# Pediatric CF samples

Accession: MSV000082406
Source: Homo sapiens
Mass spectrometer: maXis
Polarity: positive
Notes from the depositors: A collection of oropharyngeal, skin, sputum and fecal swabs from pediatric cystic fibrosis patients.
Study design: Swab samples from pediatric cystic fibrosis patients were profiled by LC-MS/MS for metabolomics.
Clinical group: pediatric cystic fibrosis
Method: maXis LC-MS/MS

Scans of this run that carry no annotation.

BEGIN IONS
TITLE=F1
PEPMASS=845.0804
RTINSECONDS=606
117.0862 22
175.1296 24
186.1200 34
215.1406 34
233.1716 16
244.1646 20
273.1849 25
291.2155 14
302.2039 15
389.2495 23
447.2915 22
505.3317 18
563.3726 21
621.4219 19
679.4612 14
727.4274 12
737.5014 21
795.5443 13
842.0953 27
842.6061 50
843.1101 21
845.0832 100
END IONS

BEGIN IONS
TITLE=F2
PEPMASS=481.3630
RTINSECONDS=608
93.0654 5
95.0810 4
109.0964 4
135.1144 5
143.1022 3
155.1369 5
164.1131 6
186.1291 5
187.1046 5
201.1241 4
217.1589 4
233.1823 4
247.1684 7
275.1476 4
340.3266 4
341.2743 5
346.1502 4
355.2563 6
365.2779 16
376.2090 4
407.2849 4
481.3622 100
END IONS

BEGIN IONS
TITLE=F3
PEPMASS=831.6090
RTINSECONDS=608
117.0878 27
157.1006 12
175.1285 17
184.0706 14
209.1538 14
233.1690 30
337.0991 15
349.2506 15
425.3057 13
465.3347 20
509.2083 14
537.2700 38
611.3497 17
621.4189 13
639.3354 100
640.3474 15
641.3245 14
739.4212 14
828.6101 14
829.5551 26
829.6453 29
829.7072 12
END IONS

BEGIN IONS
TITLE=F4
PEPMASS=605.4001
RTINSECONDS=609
95.0816 6
111.0734 5
147.0007 5
162.0594 4
175.1052 5
207.0589 4
225.0758 23
226.0748 8
235.0889 4
261.1059 4
321.1693 5
337.1003 4
365.1345 14
394.3647 5
433.2477 11
493.2784 30
535.3256 4
536.4202 4
545.3760 12
602.4486 9
603.4165 12
605.4056 100
END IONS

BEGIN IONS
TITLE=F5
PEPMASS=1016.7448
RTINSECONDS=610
117.0848 11
133.0798 7
199.1642 9
207.1205 6
221.0396 6
227.1989 100
228.2009 22
255.2245 13
265.1295 6
271.2416 5
365.1908 6
467.3560 9
506.2018 7
541.3832 8
588.3552 12
789.4984 6
870.5916 6
1012.6454 6
1013.1060 6
1013.6709 7
1014.6844 13
1016.7460 53
END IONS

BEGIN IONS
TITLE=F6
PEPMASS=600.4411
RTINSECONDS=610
133.0609 11
146.1047 6
149.1278 5
159.1094 8
161.0570 6
169.1554 6
179.0670 26
180.0712 5
190.0489 5
207.0639 13
225.0724 100
226.0773 8
226.9525 6
263.1173 7
281.1345 8
299.1449 6
317.1696 48
319.1863 10
337.2784 6
465.4053 5
597.4295 21
598.4285 15
END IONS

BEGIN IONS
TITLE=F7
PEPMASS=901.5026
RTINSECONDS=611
89.0439 4
152.0340 4
153.0901 4
203.1210 5
235.1609 5
265.1905 3
299.1934 4
307.2598 3
365.3431 3
421.0687 6
459.3485 4
462.3551 3
465.3716 5
467.3823 3
490.1096 4
562.5100 3
587.5441 4
591.3849 4
591.4438 4
623.2767 3
841.6001 4
901.5025 100
END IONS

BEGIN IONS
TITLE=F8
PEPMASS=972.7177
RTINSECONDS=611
177.1062 3
227.1971 100
228.2021 19
255.2298 3
271.2219 3
315.2500 2
359.2768 3
810.5665 2
972.7112 28
END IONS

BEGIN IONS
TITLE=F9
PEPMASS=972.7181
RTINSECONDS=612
133.0842 3
199.1665 3
226.1878 2
227.1972 100
228.2012 23
255.2246 4
256.2339 2
271.2241 2
359.2778 3
972.7187 45
END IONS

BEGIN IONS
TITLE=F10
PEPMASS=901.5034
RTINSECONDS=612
95.0815 7
175.1276 5
177.1123 8
235.1400 7
293.2111 5
297.2026 5
304.2059 5
309.2789 7
337.0994 12
365.2174 6
401.3159 5
406.1902 11
437.0694 7
465.3705 11
473.3614 6
620.2513 5
897.7286 5
898.6860 9
899.5002 5
899.5955 5
899.9580 5
901.5012 100
END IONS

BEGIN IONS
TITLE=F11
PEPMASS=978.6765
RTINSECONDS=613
149.1253 10
213.1123 9
213.1634 8
227.1980 68
228.2005 13
307.1848 8
337.1050 16
344.8993 8
357.1963 10
365.1430 13
366.1496 9
422.2764 11
463.3693 12
481.3555 8
499.3684 10
701.2030 8
756.5070 8
822.0326 11
974.7204 29
975.5661 11
975.7292 10
978.6744 100
END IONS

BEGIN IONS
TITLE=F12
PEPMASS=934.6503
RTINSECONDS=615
107.0805 3
155.0665 6
179.1764 4
227.1989 24
228.2006 19
243.1631 4
263.1411 4
309.2340 4
337.1180 4
449.1345 3
499.3790 4
524.4364 4
533.3025 4
535.3333 4
592.4612 4
621.3850 3
913.6616 5
930.6868 10
931.5916 7
931.7112 5
932.5709 4
934.6506 100
END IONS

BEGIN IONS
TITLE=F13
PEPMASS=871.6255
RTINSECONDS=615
117.0863 48
157.1213 36
159.1347 23
175.1304 100
215.1618 29
233.1753 54
234.1730 29
244.1636 25
273.1818 30
291.2168 44
307.2626 23
331.7275 44
349.2580 30
389.2513 30
447.3064 24
505.3360 29
621.4160 32
737.5092 23
868.6800 23
869.6473 50
869.6996 29
871.6282 68
END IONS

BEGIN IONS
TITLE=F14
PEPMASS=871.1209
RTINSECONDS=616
99.0758 20
101.0912 24
115.0710 44
117.0854 70
157.1199 48
159.1382 19
175.1300 62
186.1199 28
215.1633 22
233.1708 100
251.1805 22
291.2149 34
389.2460 18
447.2941 31
465.3423 21
505.3356 22
506.3387 19
621.4179 21
737.5027 23
853.5782 21
868.6996 40
871.1287 46
END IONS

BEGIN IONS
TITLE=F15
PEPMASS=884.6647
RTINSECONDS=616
227.1980 100
228.2019 16
255.2282 2
283.2626 2
359.2786 3
884.6643 36
END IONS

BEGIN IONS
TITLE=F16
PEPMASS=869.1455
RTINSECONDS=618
117.0864 100
157.1178 47
175.1297 100
176.1326 22
215.1432 26
215.1580 25
233.1746 69
270.7036 41
291.2195 28
302.2085 22
349.2543 42
357.7684 26
360.2460 27
389.2467 26
447.2973 24
505.3332 32
561.3480 21
563.3722 36
616.4630 23
621.4181 34
679.4625 23
869.1466 48
END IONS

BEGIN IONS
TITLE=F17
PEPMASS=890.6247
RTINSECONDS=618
109.1015 2
133.0852 3
141.0924 2
147.1151 4
185.0842 2
187.1458 2
227.1989 23
228.1990 29
229.2042 13
272.2123 2
272.2348 2
328.1248 2
597.4308 2
720.5281 2
824.5696 3
886.6667 10
887.6097 3
887.6847 5
887.7591 5
888.5750 3
888.7761 4
890.6257 100
END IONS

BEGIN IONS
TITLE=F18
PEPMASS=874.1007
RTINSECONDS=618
117.0896 21
157.1192 19
175.1289 26
215.1402 14
233.1712 27
244.1654 16
264.1773 19
273.1817 16
291.2221 16
302.2039 17
337.0995 27
389.2478 21
447.3008 13
505.3315 17
563.3821 18
621.4231 14
679.4610 19
795.5423 14
871.1260 33
871.6270 52
872.1273 36
874.1038 100
END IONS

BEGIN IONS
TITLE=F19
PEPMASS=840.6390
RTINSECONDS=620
227.1974 100
228.2009 17
271.2226 3
359.2741 2
840.6387 16
END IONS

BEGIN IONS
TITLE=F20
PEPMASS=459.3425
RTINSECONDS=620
158.0921 6
233.1473 5
309.2208 4
366.4113 5
383.3781 4
391.3405 5
396.2335 4
398.3827 6
413.2468 4
457.3119 5
459.3418 100
END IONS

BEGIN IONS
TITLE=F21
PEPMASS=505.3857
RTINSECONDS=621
104.0068 7
162.0434 5
164.9166 5
183.1128 7
187.1058 4
193.0854 8
203.1828 5
229.1508 8
245.1447 5
345.2822 5
391.8438 6
447.3535 7
487.3331 4
503.3525 13
505.3815 100
END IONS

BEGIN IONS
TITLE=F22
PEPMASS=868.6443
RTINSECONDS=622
115.0706 28
117.0870 47
157.1191 35
175.1287 96
186.1203 49
215.1445 53
233.1720 100
244.1625 54
262.1940 33
270.7048 34
273.1863 38
291.2145 54
302.2041 23
349.2539 32
389.2516 31
407.3005 30
447.2928 29
505.3333 28
563.3767 23
737.4973 23
795.5441 25
868.6458 55
END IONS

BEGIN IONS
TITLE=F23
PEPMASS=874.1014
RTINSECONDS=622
117.0873 16
157.1167 13
175.1304 26
186.1192 40
215.1437 23
233.1720 14
244.1616 26
273.1834 19
302.2032 16
331.2210 13
389.2476 19
447.2926 19
505.3359 18
563.3703 16
621.4186 16
679.4536 19
737.5069 12
795.5385 12
871.1250 46
871.6238 74
872.1262 25
874.0997 100
END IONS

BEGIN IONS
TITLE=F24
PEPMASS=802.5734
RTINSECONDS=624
157.1183 4
175.1365 7
184.0707 4
197.1154 3
227.1993 8
228.1972 7
229.2143 4
305.2529 3
334.1607 3
337.1066 3
338.1084 3
365.1319 11
366.1348 5
487.3155 3
545.3702 3
561.3516 4
679.4606 4
737.4869 4
795.5433 5
799.4925 4
799.6125 3
802.5717 100
END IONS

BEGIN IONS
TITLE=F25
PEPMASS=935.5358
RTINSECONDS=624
109.0969 8
166.0869 9
179.0649 9
223.1316 7
258.1769 7
342.2103 7
393.0089 8
396.0352 7
421.0735 7
509.4074 7
591.3953 9
637.3734 8
653.3927 8
659.4189 7
719.7358 8
781.6410 7
847.6456 7
853.5045 7
932.7208 9
933.5497 7
933.6902 8
935.5396 100
END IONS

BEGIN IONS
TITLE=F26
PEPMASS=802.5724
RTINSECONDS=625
157.1197 2
199.1636 2
215.1634 2
226.1035 2
227.1975 16
228.2016 13
229.2030 6
233.1705 2
337.1018 2
365.1304 4
389.2478 1
438.2915 2
447.3152 1
466.2900 2
496.3288 1
564.3978 1
623.5462 1
680.4623 2
737.4998 1
795.5339 2
798.5443 2
802.5725 100
END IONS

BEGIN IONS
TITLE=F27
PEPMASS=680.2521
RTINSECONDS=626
199.1687 3
337.1035 48
338.1043 8
339.1098 4
365.1338 100
366.1412 19
367.1199 2
367.1494 4
677.4592 3
677.5261 2
END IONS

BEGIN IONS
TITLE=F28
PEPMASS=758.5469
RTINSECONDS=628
162.9962 1
184.0704 29
189.1616 1
195.1104 2
227.1982 11
228.1998 12
251.1280 1
293.2431 1
345.1682 2
349.1891 1
362.2156 2
383.2200 1
415.2747 1
445.2297 3
469.3126 1
485.3582 1
754.6014 2
755.6323 1
756.5333 1
756.5740 3
756.6191 1
758.5469 100
END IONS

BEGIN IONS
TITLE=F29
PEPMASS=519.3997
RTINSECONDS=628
105.0660 4
139.1042 4
155.0826 5
222.1147 8
235.1280 100
236.1307 6
241.2111 7
269.2159 4
445.3663 4
461.3545 4
482.4141 5
502.3782 4
516.3721 10
517.3721 5
517.4641 5
END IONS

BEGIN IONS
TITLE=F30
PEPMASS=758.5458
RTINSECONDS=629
89.0545 1
147.1202 2
184.0708 34
185.0721 1
189.1611 1
196.0978 1
199.1627 1
227.1953 6
228.1994 6
229.2035 5
261.2162 1
306.2735 2
337.1104 2
365.1450 1
445.2309 6
758.5449 100
END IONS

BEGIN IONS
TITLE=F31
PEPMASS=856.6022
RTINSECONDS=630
101.0918 12
115.0726 15
117.0875 33
157.1186 18
158.1231 11
175.1296 29
177.1081 10
200.1172 16
215.1647 10
229.1428 16
233.1717 41
261.1683 19
273.1974 12
290.7248 11
328.7519 13
331.2286 11
345.2272 11
586.4345 13
679.4674 14
685.4969 12
854.1244 34
854.6202 100
END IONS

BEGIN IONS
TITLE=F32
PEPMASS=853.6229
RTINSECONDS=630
99.0903 32
157.1185 35
175.1263 23
176.1332 25
191.1020 22
200.1165 31
203.1226 63
214.1350 23
233.1729 81
262.2009 32
291.2152 22
302.2052 38
331.2156 28
349.2618 45
365.1391 26
389.2368 23
511.3598 32
528.3761 29
679.4595 38
850.7008 23
851.5963 34
853.6295 100
END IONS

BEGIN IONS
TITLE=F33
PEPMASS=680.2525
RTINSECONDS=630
155.1087 2
173.1165 2
199.1676 7
243.0959 2
337.1031 53
338.1080 13
365.1334 100
366.1372 31
367.1363 6
677.4490 3
677.5292 4
END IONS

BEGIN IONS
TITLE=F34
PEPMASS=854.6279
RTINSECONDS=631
115.0692 12
117.0874 23
157.1195 23
175.1278 17
195.1449 13
200.1270 10
229.1444 17
233.1746 24
261.1627 11
279.1776 14
299.7220 13
313.7244 13
349.2578 17
417.2357 10
421.3600 11
475.2927 10
616.4593 11
679.4588 14
848.6312 11
851.5782 16
852.6250 19
854.6329 100
END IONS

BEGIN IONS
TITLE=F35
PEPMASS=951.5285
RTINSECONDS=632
213.1617 5
216.1687 5
234.1708 4
239.1462 5
278.2162 6
323.2541 5
324.2595 4
363.3141 4
365.1344 4
432.2002 4
456.3623 6
545.4176 5
585.2126 4
893.4894 4
947.5403 5
947.6424 6
948.5233 6
948.6874 7
948.7443 7
949.5497 28
949.6876 6
951.5348 100
END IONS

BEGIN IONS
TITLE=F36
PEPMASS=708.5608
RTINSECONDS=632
199.1669 2
227.1976 100
228.2023 14
365.1340 12
366.1384 3
708.5581 4
END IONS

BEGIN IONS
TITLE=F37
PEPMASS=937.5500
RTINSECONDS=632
117.0871 2
133.0851 2
175.1330 2
307.2602 6
365.1405 1
395.0211 5
396.0306 2
413.0255 3
414.0363 2
469.0956 3
470.0944 3
525.1689 2
526.1688 3
527.1624 1
623.4795 1
656.2927 2
863.4808 1
933.6454 1
935.5320 15
935.6581 2
935.7061 2
937.5515 100
END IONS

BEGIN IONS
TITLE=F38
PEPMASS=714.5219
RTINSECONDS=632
183.1002 1
227.1942 4
228.1996 4
229.2185 2
252.2670 5
254.2451 2
264.2662 16
265.2691 5
282.2786 4
306.2778 3
307.2821 3
309.1241 1
313.2776 1
506.4933 3
518.4942 7
519.5010 2
520.5090 2
536.5064 4
699.5734 2
711.5402 1
712.5275 2
714.5214 100
END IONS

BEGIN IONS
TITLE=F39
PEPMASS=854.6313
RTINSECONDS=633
101.0907 13
109.0987 9
117.0848 10
133.0853 11
157.1218 21
175.1291 29
233.1796 11
273.1864 14
290.7260 11
291.2144 14
307.2583 10
371.2388 11
447.2920 21
533.3286 12
563.3793 10
621.4305 10
649.4146 10
679.4642 13
737.5169 14
765.5169 10
852.6400 14
854.6307 100
END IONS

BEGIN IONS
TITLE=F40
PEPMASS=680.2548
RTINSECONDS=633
199.1632 8
200.1711 2
243.0945 3
337.1021 55
338.1052 11
339.1039 2
365.1345 100
366.1386 22
367.1398 2
677.5276 5
END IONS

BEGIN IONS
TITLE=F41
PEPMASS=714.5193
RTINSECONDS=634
175.1460 2
199.1635 2
227.1980 9
228.2042 4
229.2047 2
252.2646 2
264.2666 19
265.2670 2
305.2468 2
306.2728 6
307.2693 2
313.2716 2
319.2421 2
337.2508 2
369.1479 2
412.3659 2
506.4926 2
518.4951 9
645.4709 3
698.5576 3
712.5502 3
714.5198 100
END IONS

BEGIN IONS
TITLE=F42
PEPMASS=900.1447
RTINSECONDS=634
99.0745 26
101.0907 34
117.0853 31
157.1193 67
175.1296 80
186.1174 38
215.1420 34
233.1742 52
235.1590 38
273.1824 39
291.2146 39
302.2071 49
349.2612 32
407.3062 37
447.2868 26
561.4190 31
563.3676 28
621.4082 53
795.5378 28
897.6682 80
898.1660 77
900.1453 100
END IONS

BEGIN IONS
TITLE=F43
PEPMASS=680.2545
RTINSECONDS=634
199.1649 5
337.1027 44
338.1104 7
365.1319 100
366.1364 21
367.1401 4
END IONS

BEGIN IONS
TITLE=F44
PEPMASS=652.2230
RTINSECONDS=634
337.1024 100
338.1077 18
339.1106 4
END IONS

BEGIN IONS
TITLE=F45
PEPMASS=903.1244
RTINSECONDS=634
115.0732 25
117.0844 20
157.1160 24
175.1311 23
215.1405 32
273.1916 24
291.2145 20
302.2109 19
389.2465 27
390.2586 20
447.2961 22
505.3327 19
563.3793 22
564.3791 18
621.4216 18
680.4590 19
737.5052 24
899.6712 27
900.1391 53
900.6440 62
901.1458 44
903.1242 100
END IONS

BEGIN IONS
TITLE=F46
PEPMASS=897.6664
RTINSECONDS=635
99.0742 19
115.0697 36
117.0865 58
157.1170 47
159.1317 30
175.1296 85
215.1430 31
233.1719 100
244.1603 30
273.1835 25
291.2142 30
309.2224 32
425.3099 22
447.2951 28
503.3062 17
505.3374 21
621.4142 20
679.4698 22
848.6277 18
894.7194 26
895.7227 29
897.6625 36
END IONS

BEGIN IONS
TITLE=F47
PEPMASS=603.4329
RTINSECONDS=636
115.0720 13
135.0811 10
157.0968 10
209.1157 31
217.1151 14
259.2399 10
317.1690 26
324.1967 11
333.2016 12
350.2218 10
356.1863 13
365.1380 15
397.3902 11
447.2952 23
505.3335 17
532.4032 11
563.3865 15
583.3886 14
583.4482 11
601.4382 39
601.5101 23
603.4347 100
END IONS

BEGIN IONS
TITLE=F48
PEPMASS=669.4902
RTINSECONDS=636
133.1032 1
137.1272 1
200.1708 1
226.9427 1
227.1976 2
228.2011 4
229.2052 2
233.1169 1
256.2511 1
325.1968 3
337.1071 1
365.1392 1
366.1406 1
411.2427 1
413.2596 1
615.3857 1
665.5542 1
666.4822 1
666.5253 1
667.4877 2
667.5574 2
669.4915 100
END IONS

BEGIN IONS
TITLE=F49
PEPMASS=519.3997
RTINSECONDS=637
104.9998 8
121.1006 7
152.1160 9
155.1402 8
158.9623 9
175.0228 9
177.0971 5
183.1110 6
211.1640 11
221.1124 7
235.0871 5
235.1278 100
236.1315 18
249.1075 5
320.3273 6
399.3197 6
453.3225 8
474.3654 7
501.3917 6
516.4529 5
517.3902 14
519.3998 39
END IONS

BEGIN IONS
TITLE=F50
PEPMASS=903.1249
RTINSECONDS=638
117.0855 17
157.1199 14
159.1364 10
175.1309 13
186.1211 17
215.1404 13
233.1721 21
244.1636 23
273.1859 17
302.2047 10
331.2229 12
389.2568 11
447.2971 12
505.3365 19
621.4166 20
679.4557 15
737.5024 14
795.5463 13
900.1453 39
900.6502 60
901.1516 36
903.1257 100
END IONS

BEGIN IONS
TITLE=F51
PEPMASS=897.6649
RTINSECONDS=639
99.0756 22
115.0705 29
117.0871 48
157.1189 36
175.1296 100
186.1212 42
215.1428 41
233.1711 57
244.1637 46
270.7061 21
273.1842 38
291.2138 46
299.7277 28
302.2042 32
349.2568 25
407.2998 20
447.2933 32
505.3320 32
621.4150 24
679.4560 24
853.5836 19
897.6614 50
END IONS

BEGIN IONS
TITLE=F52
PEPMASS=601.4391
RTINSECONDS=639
108.0831 10
116.0756 14
117.0858 21
147.1125 14
165.1260 11
204.1485 11
315.1569 33
317.1686 100
318.1728 15
319.1819 49
324.2044 19
345.2065 10
356.1899 10
365.1378 17
438.3102 11
448.2880 10
563.3729 15
598.4709 27
599.4316 28
599.4786 17
599.5363 15
601.4312 46
END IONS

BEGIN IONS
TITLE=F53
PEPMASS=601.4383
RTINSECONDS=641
209.1093 5
217.1185 4
233.1694 7
261.1086 4
299.1621 4
315.1566 4
317.1696 100
318.1716 32
319.1858 18
324.2006 4
345.1926 4
365.1326 14
380.2403 4
389.2498 6
390.2466 4
409.2788 4
412.3496 4
445.2794 4
506.3332 3
563.3828 4
599.4327 11
601.4351 31
END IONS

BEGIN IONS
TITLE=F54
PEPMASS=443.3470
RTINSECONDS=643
95.0446 79
122.0984 53
123.1100 50
136.1144 39
159.0788 60
175.0740 55
176.0858 44
176.9821 47
179.0626 70
179.1412 42
185.1509 51
207.1340 39
259.0446 39
289.1101 56
289.1773 47
312.2699 46
315.0977 68
316.1013 75
343.1649 99
389.1625 100
397.2361 47
399.3512 42
END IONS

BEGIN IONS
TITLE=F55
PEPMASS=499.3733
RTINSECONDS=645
90.9710 2
105.0672 5
107.0797 2
119.0787 2
120.0843 2
133.0933 5
134.1021 5
137.1329 2
158.9591 3
171.1087 3
175.1196 3
194.1190 2
202.0892 2
205.0723 2
215.1013 100
216.1081 4
226.9490 5
233.1146 5
243.1368 4
298.2582 2
496.4074 3
499.3695 95
END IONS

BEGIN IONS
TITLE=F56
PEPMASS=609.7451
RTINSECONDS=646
117.0862 33
186.1223 13
233.1722 22
267.1667 9
313.1948 25
331.2131 14
350.7178 9
380.2505 9
380.7357 10
389.2520 24
390.2491 9
409.2578 14
438.2880 13
447.2897 36
448.2926 12
467.3058 14
496.3212 10
505.3340 22
506.3311 21
563.3781 30
607.4648 18
609.7421 100
END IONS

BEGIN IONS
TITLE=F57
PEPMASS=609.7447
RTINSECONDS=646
115.0695 10
117.0873 48
157.1180 14
175.1312 17
226.9482 12
233.1736 22
291.2126 15
311.2883 11
331.2015 16
337.1120 13
389.2468 28
390.2487 14
409.2625 21
438.2864 17
447.2933 58
448.2946 10
496.3237 16
505.3356 43
506.3380 18
563.3715 45
607.4749 18
609.7463 100
END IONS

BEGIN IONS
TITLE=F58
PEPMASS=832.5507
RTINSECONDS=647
149.1290 8
184.0663 19
249.1044 6
261.2119 6
269.1258 6
291.2094 5
297.2574 6
309.2783 5
525.3861 6
536.3555 6
553.4402 7
631.4648 6
634.5676 10
675.5024 6
764.5655 100
765.5659 33
766.5752 14
828.5468 7
829.5687 7
829.6509 10
830.5743 7
830.6454 10
END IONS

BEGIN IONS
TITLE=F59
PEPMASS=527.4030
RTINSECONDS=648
91.0471 15
107.0821 9
111.0720 6
111.0890 6
125.0548 8
139.1031 6
140.1101 6
141.0874 9
142.1265 9
177.1086 7
181.1158 8
215.1037 11
241.1153 9
243.1309 100
244.1347 28
258.2488 5
319.3097 6
320.8551 6
451.3753 7
525.3453 9
525.3965 14
527.4085 42
END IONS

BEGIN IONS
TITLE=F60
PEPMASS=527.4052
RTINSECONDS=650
95.0847 3
115.0343 2
119.0830 3
124.1246 3
135.0760 3
151.0715 3
151.1157 3
160.1234 2
161.1369 3
177.1224 3
186.1319 3
243.1334 100
243.1934 3
244.1363 14
259.1620 4
307.2586 3
337.1100 2
451.3440 2
508.4153 2
525.3532 9
525.4105 5
527.4050 54
END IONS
